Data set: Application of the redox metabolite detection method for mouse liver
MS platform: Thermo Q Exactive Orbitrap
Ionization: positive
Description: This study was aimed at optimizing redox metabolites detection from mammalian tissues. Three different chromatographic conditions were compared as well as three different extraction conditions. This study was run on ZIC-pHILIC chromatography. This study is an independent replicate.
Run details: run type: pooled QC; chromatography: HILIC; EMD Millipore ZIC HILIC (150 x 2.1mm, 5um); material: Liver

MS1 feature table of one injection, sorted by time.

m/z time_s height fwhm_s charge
312.167 847 2.6e4 56 -
612.181 847 2.5e4 99 -
169.086 847 2.5e4 21 -
238.180 847 2.4e4 21 -
249.067 847 2.2e4 15 -
317.149 847 1.9e4 17 -
261.121 847 1.9e4 9 -
155.127 849 5.2e4 21 -
409.183 849 3.7e4 51 -
297.041 849 3.7e4 21 -
714.642 849 3.6e4 18 -
368.425 849 3.0e4 14 -
358.200 849 2.8e4 19 -
437.345 849 2.3e4 17 -
161.092 849 2.1e4 11 -
230.175 849 1.9e4 26 -
117.139 849 1.7e4 14 -
352.921 849 1.7e4 11 -
137.103 850 2.7e4 20 -
278.269 850 2.6e4 49 -
488.300 850 2.5e4 180 -
614.482 850 2.4e4 24 -
708.487 850 2.1e4 21 -
254.175 850 2.1e4 12 -
405.300 850 1.9e4 12 -
141.066 850 1.8e4 11 -
215.102 850 1.7e4 17 -
84.081 852 4.2e4 24 -
74.099 852 4.0e4 29 -
148.025 852 2.3e4 69 -
218.186 852 2.0e4 17 -
170.925 852 2.0e4 15 -
158.118 853 3.1e4 28 -
164.136 853 2.5e4 63 -
195.088 853 2.4e4 61 -
230.140 853 2.1e4 9 -
247.178 853 1.8e4 12 -
74.094 855 3.1e4 57 -
125.038 855 2.7e4 33 -
237.169 855 2.2e4 49 -
212.164 855 2.2e4 78 -
163.112 855 1.7e4 18 -
72.081 856 3.1e4 56 -
535.265 856 3.0e4 74 -
252.123 856 2.7e4 84 -
621.438 856 2.1e4 20 -
933.466 858 4.2e4 15 -
117.102 858 2.7e4 20 -
449.366 858 2.5e4 12 -
177.112 858 2.1e4 24 -
108.044 858 2.0e4 53 -
96.044 858 1.6e4 29 -
280.162 859 2.6e4 85 -
131.086 859 2.4e4 65 -
215.164 859 2.1e4 30 -
340.882 859 1.9e4 18 -
164.107 859 1.6e4 12 -
251.047 861 2.8e4 112 -
280.105 861 2.6e4 94 -
220.925 861 2.4e4 30 -
137.046 861 2.3e4 30 -
132.077 861 1.9e4 24 -
137.096 861 1.8e4 39 -
146.081 862 2.9e4 35 -
116.107 864 2.0e4 11 -
157.086 864 2.0e4 32 -
116.002 864 1.9e4 72 -
322.910 864 1.9e4 12 -
239.932 865 2.6e4 44 -
472.339 865 2.3e4 38 -
793.597 867 4.9e4 23 -
933.522 867 3.9e4 11 -
521.381 867 2.0e4 21 -
180.044 868 3.6e4 108 -
260.912 868 3.1e4 152 -
154.123 868 1.9e4 9 -
291.252 868 1.9e4 11 -
580.322 868 1.8e4 18 -
120.972 870 4.8e4 334 -
125.037 870 2.3e4 8 -
211.952 871 2.8e4 132 -
79.021 871 2.0e4 24 -
172.141 871 2.0e4 24 -
159.065 871 1.8e4 9 -
255.097 873 5.4e4 29 -
90.055 873 2.8e4 17 -
171.959 873 2.6e4 60 -
317.149 873 2.1e4 60 -
166.064 873 2.0e4 14 -
512.416 874 2.7e4 15 -
194.154 874 1.9e4 29 -
140.959 876 2.9e4 327 -
358.979 876 2.3e4 42 -
394.352 876 2.1e4 6 -
230.140 876 1.7e4 11 -
111.055 877 2.6e4 143 -
157.029 877 2.5e4 24 -
117.139 877 1.9e4 32 -
274.910 879 5.1e4 200 -
145.170 879 3.2e4 29 -
437.345 879 2.2e4 38 -
153.127 879 2.1e4 50 -
99.055 879 2.0e4 14 -
125.038 880 2.6e4 21 -
327.252 880 2.0e4 36 -
220.925 880 2.0e4 17 -
238.898 880 1.9e4 27 -
189.149 880 1.9e4 29 -
84.044 880 1.7e4 12 -
230.175 880 1.7e4 12 -
933.347 882 3.3e4 9 -
374.857 882 2.2e4 35 -
190.050 883 3.3e4 189 -
250.891 883 2.0e4 42 -
159.138 885 2.0e4 9 -
261.946 885 2.0e4 80 -
218.895 886 4.1e4 71 -
79.021 886 2.0e4 20 -
226.097 888 2.2e4 27 -
327.078 888 2.2e4 26 -
405.300 888 2.1e4 15 -
162.929 889 1.1e5 429 -
300.201 889 2.0e4 21 -
96.044 889 1.8e4 17 -
124.076 889 1.6e4 17 -
191.128 891 2.1e4 39 -
122.006 892 5.2e4 252 -
225.196 892 2.9e4 179 -
424.363 892 2.5e4 171 -
278.269 892 2.4e4 57 -
115.075 892 2.2e4 56 -
182.024 892 2.0e4 12 -
129.091 892 1.9e4 17 -
166.065 892 1.8e4 14 -
90.055 892 1.8e4 15 -
96.957 894 7.3e4 414 -
74.098 894 5.5e4 15 -
394.352 895 2.5e4 38 -
223.096 895 2.5e4 188 -
362.211 895 2.2e4 20 -
100.039 895 1.6e4 38 -
161.092 897 2.4e4 91 -
117.102 897 2.3e4 115 -
125.038 897 2.3e4 14 -
208.118 901 4.2e4 24 -
708.487 901 3.0e4 33 -
170.118 901 2.9e4 234 -
157.086 901 2.3e4 47 -
247.226 901 2.3e4 72 -
305.268 901 2.0e4 57 -
460.269 901 1.9e4 30 -
413.884 901 1.6e4 15 -
203.053 903 4.9e4 30 -
350.326 903 2.6e4 156 -
166.098 903 2.4e4 42 -
156.991 903 2.4e4 23 -
472.339 903 2.4e4 65 -
415.042 903 2.1e4 75 -
112.112 903 1.9e4 32 -
312.167 903 1.8e4 26 -
164.107 904 2.0e4 14 -
125.038 906 2.7e4 15 -
512.415 906 2.4e4 23 -
146.081 906 2.1e4 12 -
215.164 906 2.0e4 71 -
230.139 906 1.9e4 35 -
121.076 906 1.6e4 23 -
136.076 906 1.6e4 15 -
202.069 907 7.5e4 33 -
342.139 907 5.9e4 15 -
364.121 907 3.7e4 29 -
137.046 907 2.6e4 41 -
188.129 907 2.5e4 100 -
237.169 907 2.0e4 50 -
195.138 907 1.9e4 17 -
300.201 907 1.7e4 12 -
336.310 909 2.0e4 14 -
294.206 909 2.0e4 11 -
162.099 909 1.6e4 17 -
238.898 910 2.0e4 12 -
116.016 910 2.0e4 21 -
293.174 910 1.9e4 14 -
422.338 910 1.7e4 17 -
793.442 913 2.1e4 12 -
140.107 913 1.9e4 14 -
163.079 915 2.1e4 29 -
230.175 915 1.9e4 30 -
184.920 915 1.8e4 11 -
164.921 915 1.6e4 11 -
236.897 917 5.0e4 299 -
220.177 917 2.4e4 166 -
203.223 917 2.2e4 36 -
196.967 918 2.3e4 11 -
84.044 918 2.1e4 17 -
152.071 918 1.7e4 33 -
157.029 920 2.3e4 128 -
146.081 920 2.2e4 26 -
327.253 920 1.8e4 24 -
302.868 920 1.7e4 33 -
220.925 920 1.7e4 23 -
175.112 920 1.6e4 26 -
178.903 921 2.0e4 15 -
96.044 921 2.0e4 30 -
374.856 921 1.6e4 14 -
90.055 921 1.6e4 17 -
685.202 923 2.9e4 170 -
422.865 923 2.7e4 71 -
201.087 923 2.6e4 12 -
438.841 923 2.2e4 35 -
250.891 923 2.1e4 21 -
125.107 923 1.7e4 12 -
208.133 923 1.7e4 12 -
314.146 923 1.7e4 14 -
87.044 923 1.6e4 33 -
266.914 923 1.6e4 20 -
218.984 923 1.6e4 17 -
189.135 926 2.5e4 30 -
136.076 926 2.0e4 18 -
187.133 926 2.0e4 65 -
164.136 926 1.9e4 35 -
234.134 926 1.9e4 12 -
126.091 927 2.4e4 192 -
195.138 929 1.8e4 15 -
309.227 929 1.8e4 8 -
468.389 930 2.2e4 27 -
164.107 930 1.7e4 20 -
317.149 932 2.6e4 41 -
148.025 932 2.5e4 65 -
121.101 932 1.9e4 23 -
318.900 932 1.8e4 9 -
239.932 932 1.8e4 8 -
180.964 932 1.7e4 23 -
125.038 933 3.3e4 12 -
124.041 933 2.6e4 137 -
117.139 933 2.5e4 68 -
346.981 933 2.2e4 15 -
452.880 933 2.1e4 18 -
405.299 933 1.8e4 38 -
187.097 933 1.7e4 11 -
252.123 935 2.9e4 269 -
123.080 935 2.6e4 100 -
280.162 935 2.1e4 29 -
183.138 935 1.9e4 27 -
499.205 935 1.8e4 39 -
166.064 935 1.7e4 30 -
118.065 935 1.6e4 12 -
449.366 936 2.6e4 65 -
238.898 936 1.8e4 9 -
104.107 938 3.3e4 97 -
362.210 938 1.7e4 18 -
375.925 938 1.7e4 20 -
408.272 939 2.4e4 100 -
159.138 939 2.4e4 35 -
215.974 939 1.9e4 21 -
174.112 939 1.7e4 26 -
364.136 939 1.6e4 11 -
400.856 941 2.0e4 14 -
239.102 941 1.8e4 20 -
217.107 942 2.5e4 134 -
156.991 942 1.9e4 8 -
266.914 942 1.8e4 15 -
239.128 944 2.8e4 66 -
759.220 944 2.0e4 59 -
116.016 944 2.0e4 20 -
336.310 944 1.8e4 24 -
159.157 944 1.8e4 14 -
570.456 944 1.6e4 15 -
412.850 945 2.2e4 17 -
166.086 945 2.0e4 23 -
572.488 945 2.0e4 30 -
556.441 945 1.9e4 11 -
182.024 945 1.9e4 30 -
163.079 945 1.8e4 8 -
250.891 947 2.2e4 17 -
394.352 947 2.2e4 30 -
255.232 947 1.7e4 12 -
213.185 947 1.6e4 39 -
139.050 948 6.0e4 124 -
124.076 948 1.7e4 18 -
220.133 950 3.3e4 346 -
156.102 950 2.5e4 98 -
180.102 950 2.2e4 29 -
90.055 950 1.8e4 17 -
98.984 951 4.2e4 18 -
211.169 951 2.9e4 379 -
312.167 951 1.8e4 20 -
84.044 951 1.7e4 29 -
172.141 951 1.6e4 11 -
133.101 951 1.6e4 12 -
160.181 953 2.4e4 131 -
194.154 953 2.0e4 51 -
79.021 953 1.9e4 94 -
170.925 954 2.5e4 183 -
146.081 954 2.3e4 21 -
214.180 956 3.5e4 169 -
212.165 956 2.4e4 35 -
137.096 956 2.3e4 38 -
686.200 956 1.9e4 33 -
480.233 956 1.8e4 12 -
127.075 957 3.1e4 173 -
230.140 957 2.3e4 27 -
111.117 957 1.9e4 36 -
314.147 957 1.9e4 18 -
136.076 957 1.7e4 14 -
292.202 959 2.1e4 38 -
437.345 959 1.8e4 27 -
251.070 959 1.8e4 50 -
208.133 959 1.7e4 14 -
493.349 959 1.6e4 15 -
126.055 960 8.6e4 374 -
374.063 960 2.6e4 118 -
254.175 960 2.1e4 42 -
193.159 960 2.0e4 9 -
340.882 960 1.9e4 21 -
112.112 962 2.4e4 41 -
162.100 962 2.0e4 38 -
164.107 962 1.8e4 12 -
210.113 962 1.8e4 14 -
163.079 963 1.9e4 11 -
179.990 963 1.8e4 17 -
114.055 963 1.8e4 21 -
239.102 963 1.7e4 29 -
304.937 965 2.3e4 152 -
100.039 965 2.2e4 51 -
114.111 965 2.1e4 41 -
187.097 965 1.7e4 35 -
280.105 966 2.4e4 293 -
185.184 966 2.2e4 42 -
460.269 966 2.1e4 35 -
251.978 966 2.0e4 24 -
184.133 966 1.9e4 35 -
468.389 966 1.9e4 32 -
99.055 966 1.6e4 62 -
200.128 966 1.6e4 26 -
125.038 968 1.9e4 18 -
204.160 968 1.6e4 12 -
98.984 969 3.8e4 12 -
156.150 969 1.9e4 23 -
156.991 969 1.9e4 27 -
151.075 969 1.8e4 35 -
380.337 969 1.7e4 38 -
202.934 969 1.6e4 17 -
74.094 971 2.9e4 39 -
570.456 971 2.3e4 15 -
251.047 971 2.1e4 86 -
164.136 971 1.9e4 20 -
159.157 971 1.7e4 29 -
139.018 972 1.3e5 9 -
169.086 972 2.9e4 124 -
144.102 972 2.7e4 283 -
332.005 972 2.6e4 137 -
327.078 972 2.3e4 124 -
418.893 972 2.0e4 51 -
124.112 972 1.6e4 12 -
305.268 974 2.2e4 12 -
180.102 974 1.9e4 12 -
277.179 974 1.8e4 15 -
136.112 974 1.6e4 15 -
200.201 974 1.6e4 24 -
283.225 975 1.8e4 14 -
230.175 975 1.7e4 9 -
476.198 975 1.7e4 12 -
140.107 977 2.6e4 107 -
156.102 977 2.3e4 71 -
136.076 977 1.9e4 26 -
195.138 978 2.2e4 44 -
247.227 978 2.2e4 27 -
201.087 978 1.6e4 9 -
178.903 980 1.8e4 23 -
129.091 980 1.6e4 20 -
195.983 980 1.6e4 33 -
130.933 981 4.0e4 297 -
98.984 981 3.3e4 14 -
261.946 981 1.9e4 12 -
182.009 981 1.8e4 29 -
159.138 983 2.3e4 33 -
374.856 984 1.8e4 9 -
164.128 984 1.7e4 12 -
409.183 984 1.7e4 21 -
126.055 986 7.3e4 42 -
154.123 986 1.8e4 45 -
96.044 986 1.8e4 63 -
112.112 986 1.8e4 45 -
124.112 986 1.7e4 32 -
708.486 987 2.7e4 11 -
251.978 987 2.1e4 18 -
340.915 987 2.1e4 17 -
182.024 987 1.9e4 18 -
162.112 987 1.7e4 14 -
215.164 989 2.7e4 118 -
121.101 989 1.7e4 23 -
125.038 990 2.4e4 20 -
159.100 990 2.2e4 20 -
231.159 990 2.0e4 15 -
435.300 990 2.0e4 17 -
414.849 990 1.7e4 14 -
300.201 990 1.6e4 17 -
332.999 992 2.6e4 173 -
177.112 992 1.9e4 27 -
223.980 992 1.6e4 12 -
